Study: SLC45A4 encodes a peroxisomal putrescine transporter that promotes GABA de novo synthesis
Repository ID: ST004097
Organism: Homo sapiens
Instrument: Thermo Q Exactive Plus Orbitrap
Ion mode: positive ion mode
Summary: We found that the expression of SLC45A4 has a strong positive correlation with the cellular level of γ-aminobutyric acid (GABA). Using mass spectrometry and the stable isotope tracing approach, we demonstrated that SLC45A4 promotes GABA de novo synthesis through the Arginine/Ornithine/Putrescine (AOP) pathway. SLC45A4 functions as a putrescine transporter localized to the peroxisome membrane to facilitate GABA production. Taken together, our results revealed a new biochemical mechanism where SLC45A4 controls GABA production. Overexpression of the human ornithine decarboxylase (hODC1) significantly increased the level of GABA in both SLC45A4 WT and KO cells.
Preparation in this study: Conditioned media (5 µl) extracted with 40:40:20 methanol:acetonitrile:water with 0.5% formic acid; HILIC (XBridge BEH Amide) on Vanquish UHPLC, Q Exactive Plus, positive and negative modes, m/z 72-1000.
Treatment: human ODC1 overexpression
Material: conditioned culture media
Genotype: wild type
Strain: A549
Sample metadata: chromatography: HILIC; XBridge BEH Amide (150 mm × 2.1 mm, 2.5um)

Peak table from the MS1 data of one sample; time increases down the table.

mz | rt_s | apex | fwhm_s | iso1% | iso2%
245.136 | 378 | 9.0e4 | 9 | - | -
286.126 | 378 | 8.9e4 | 7 | - | -
504.887 | 378 | 8.6e4 | 4 | - | -
271.115 | 378 | 7.1e4 | 3 | - | -
427.991 | 378 | 5.9e4 | 3 | - | -
366.139 | 378 | 1.8e5 | 12 | - | -
242.100 | 378 | 1.5e5 | 7 | - | -
356.913 | 378 | 1.4e5 | 7 | - | -
241.973 | 378 | 1.0e5 | 11 | - | -
484.885 | 378 | 9.6e4 | 6 | - | -
630.867 | 378 | 8.1e4 | 6 | - | -
119.086 | 378 | 5.8e4 | 21 | - | -
303.141 | 378 | 5.8e4 | 5 | - | -
306.160 | 378 | 5.5e4 | 6 | - | -
161.018 | 378 | 4.3e4 | 3 | - | -
205.058 | 378 | 6.4e4 | 3 | - | -
201.110 | 379 | 7.8e4 | 5 | - | -
345.988 | 379 | 5.8e4 | 5 | - | -
608.886 | 379 | 5.5e4 | 7 | - | -
212.936 | 379 | 1.3e5 | 9 | - | -
262.113 | 379 | 1.0e5 | 5 | - | -
104.009 | 379 | 7.6e4 | 4 | - | -
228.121 | 379 | 6.9e4 | 7 | - | -
199.094 | 379 | 6.4e4 | 4 | - | -
289.162 | 379 | 6.3e4 | 12 | - | -
654.828 | 379 | 5.4e4 | 5 | - | -
424.864 | 379 | 5.1e4 | 7 | - | -
268.915 | 379 | 5.0e4 | 3 | - | -
198.951 | 379 | 4.6e4 | 9 | - | -
652.849 | 379 | 3.9e4 | 3 | - | -
462.904 | 379 | 1.9e5 | 8 | - | -
241.116 | 379 | 1.4e5 | 8 | - | -
157.084 | 379 | 1.1e5 | 15 | - | -
524.904 | 380 | 1.7e5 | 7 | - | -
358.918 | 380 | 1.2e5 | 10 | - | -
422.885 | 380 | 1.0e5 | 8 | - | -
130.142 | 380 | 7.8e4 | 42 | - | -
570.847 | 380 | 6.6e4 | 6 | - | -
269.209 | 380 | 5.7e4 | 10 | - | -
526.883 | 380 | 1.3e5 | 9 | - | -
